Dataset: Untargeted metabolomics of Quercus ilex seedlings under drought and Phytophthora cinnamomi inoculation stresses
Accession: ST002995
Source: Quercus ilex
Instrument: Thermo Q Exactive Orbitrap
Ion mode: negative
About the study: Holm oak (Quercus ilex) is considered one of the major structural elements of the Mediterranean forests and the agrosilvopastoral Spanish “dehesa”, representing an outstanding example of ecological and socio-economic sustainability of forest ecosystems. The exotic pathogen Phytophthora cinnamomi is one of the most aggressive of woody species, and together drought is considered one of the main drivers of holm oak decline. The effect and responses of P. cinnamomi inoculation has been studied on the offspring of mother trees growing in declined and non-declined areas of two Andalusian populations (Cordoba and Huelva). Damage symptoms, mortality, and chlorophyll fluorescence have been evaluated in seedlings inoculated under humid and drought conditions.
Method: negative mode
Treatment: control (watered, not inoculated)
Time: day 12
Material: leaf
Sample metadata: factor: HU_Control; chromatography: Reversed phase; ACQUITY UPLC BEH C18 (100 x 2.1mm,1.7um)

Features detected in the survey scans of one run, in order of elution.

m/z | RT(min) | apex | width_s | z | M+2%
112.9812 | 0.02 | 2.4e6 | 2 | - | -
91.0036 | 0.04 | 6.8e6 | 1 | - | -
96.9600 | 0.06 | 2.7e6 | 2 | - | -
78.9589 | 0.06 | 6.1e6 | 7 | - | -
207.9310 | 0.06 | 6.0e6 | 23 | - | -
309.8791 | 0.06 | 1.5e6 | 23 | - | -
89.0243 | 0.06 | 9.8e5 | 2 | - | -
112.9813 | 0.08 | 2.7e6 | 4 | - | -
112.9895 | 0.11 | 4.8e6 | 11 | - | -
112.9882 | 0.11 | 3.4e6 | 2 | - | -
112.9900 | 0.11 | 2.8e6 | 1 | - | -
112.9913 | 0.11 | 1.0e6 | 1 | - | -
112.4192 | 0.11 | 8.5e5 | 6 | - | -
113.9887 | 0.11 | 7.4e6 | 2 | - | -
96.9600 | 0.11 | 2.7e6 | 2 | - | -
112.9816 | 0.12 | 2.7e6 | 4 | - | -
91.0036 | 0.17 | 8.2e6 | 6 | - | -
241.8918 | 0.17 | 6.4e6 | 23 | 1 | -
78.9589 | 0.17 | 6.1e6 | 6 | - | -
232.9441 | 0.17 | 1.6e6 | 22 | - | -
112.4191 | 0.22 | 8.3e5 | 3 | - | -
113.5559 | 0.22 | 8.3e5 | 3 | - | -
78.9589 | 0.24 | 5.5e6 | 1 | - | -
78.9589 | 0.26 | 5.9e6 | 1 | - | -
176.9358 | 0.28 | 4.3e6 | 9 | - | -
248.9601 | 0.28 | 1.2e6 | 23 | - | -
78.9589 | 0.28 | 6.1e6 | 3 | - | -
96.9600 | 0.28 | 2.9e6 | 5 | - | -
89.0243 | 0.28 | 1.1e6 | 14 | - | -
113.9887 | 0.31 | 7.3e6 | 2 | - | -
78.9589 | 0.34 | 5.5e6 | 4 | - | -
112.9823 | 0.36 | 2.4e6 | 2 | - | -
231.9314 | 0.37 | 2.1e6 | 3 | - | -
190.9283 | 0.37 | 1.4e6 | 14 | - | -
237.8974 | 0.37 | 1.1e6 | 3 | - | -
221.9465 | 0.37 | 8.2e5 | 23 | - | -
112.9818 | 0.37 | 2.4e6 | 5 | - | -
142.9749 | 0.37 | 1.9e6 | 1 | - | -
212.9386 | 0.38 | 1.3e6 | 1 | - | -
184.9435 | 0.38 | 1.0e6 | 1 | - | -
226.9274 | 0.39 | 2.5e6 | 2 | - | -
262.9211 | 0.39 | 2.4e6 | 1 | - | -
232.9315 | 0.39 | 1.6e6 | 1 | - | -
278.9368 | 0.39 | 1.1e6 | 1 | - | -
256.9550 | 0.39 | 8.8e5 | 2 | - | -
278.9245 | 0.39 | 6.1e6 | 2 | 1 | 27
164.9443 | 0.39 | 3.8e6 | 1 | 1 | 16
275.9057 | 0.39 | 2.2e6 | 1 | 1 | -
148.9495 | 0.39 | 2.2e6 | 2 | - | -
392.9050 | 0.39 | 2.2e6 | 2 | 1 | 40
192.9392 | 0.39 | 1.9e6 | 1 | - | -
322.9410 | 0.39 | 1.6e6 | 2 | 1 | 29
294.9020 | 0.39 | 1.5e6 | 2 | 1 | -
408.9334 | 0.39 | 8.7e5 | 1 | - | -
324.9298 | 0.39 | 8.5e5 | 2 | - | -
264.9632 | 0.39 | 8.4e5 | 3 | - | -
262.9300 | 0.40 | 3.3e6 | 3 | 1 | 62
292.9580 | 0.40 | 1.1e6 | 3 | 1 | -
408.8826 | 0.40 | 9.9e5 | 2 | - | -
114.9884 | 0.41 | 7.1e6 | 2 | - | -
472.9244 | 0.41 | 5.1e6 | 3 | - | -
131.9843 | 0.41 | 2.5e6 | 3 | 1 | -
358.9441 | 0.41 | 1.6e6 | 3 | - | -
746.8569 | 0.41 | 1.3e6 | 2 | 1 | 34
520.8910 | 0.41 | 9.8e5 | 2 | 1 | -
615.9005 | 0.41 | 9.5e5 | 2 | - | -
616.8988 | 0.41 | 9.5e5 | 2 | 1 | 40
426.9183 | 0.41 | 9.3e5 | 2 | - | -
144.9991 | 0.41 | 8.9e5 | 3 | - | -
332.9379 | 0.41 | 8.7e5 | 3 | - | -
730.8800 | 0.41 | 8.6e5 | 2 | 1 | -
502.9173 | 0.42 | 6.4e6 | 3 | 1 | 23
501.9207 | 0.42 | 5.9e6 | 3 | - | -
418.8941 | 0.42 | 5.2e6 | 2 | 1 | 15
532.8742 | 0.42 | 3.8e6 | 2 | 1 | 31
474.9224 | 0.42 | 3.0e6 | 3 | 1 | -
473.9254 | 0.42 | 2.9e6 | 3 | - | -
417.8920 | 0.42 | 2.9e6 | 3 | - | -
602.8822 | 0.42 | 2.0e6 | 2 | - | -
102.9886 | 0.42 | 1.9e6 | 3 | - | -
586.9045 | 0.42 | 1.7e6 | 2 | - | -
588.9033 | 0.42 | 1.5e6 | 3 | 1 | -
488.9021 | 0.42 | 1.5e6 | 3 | 1 | 47
604.8805 | 0.42 | 1.5e6 | 2 | 1 | -
587.9058 | 0.42 | 1.4e6 | 2 | - | -
433.8693 | 0.42 | 1.3e6 | 2 | 1 | -
603.8829 | 0.42 | 1.2e6 | 2 | - | -
406.9091 | 0.42 | 1.2e6 | 2 | 1 | 27
614.8997 | 0.42 | 1.1e6 | 2 | - | -
630.8771 | 0.42 | 1.1e6 | 2 | 1 | 76
292.9293 | 0.42 | 1.1e6 | 3 | - | -
312.9029 | 0.42 | 1.1e6 | 2 | 1 | 69
745.8585 | 0.42 | 1.0e6 | 2 | - | -
744.8571 | 0.42 | 1.0e6 | 2 | - | -
618.8590 | 0.42 | 9.9e5 | 2 | - | -
70.9987 | 0.42 | 9.2e5 | 3 | - | -
531.8720 | 0.42 | 8.8e5 | 2 | - | -
114.9884 | 0.42 | 7.2e6 | 1 | 1 | 15
276.9536 | 0.42 | 4.8e6 | 3 | 1 | -
304.9139 | 0.42 | 4.7e6 | 3 | 1 | -
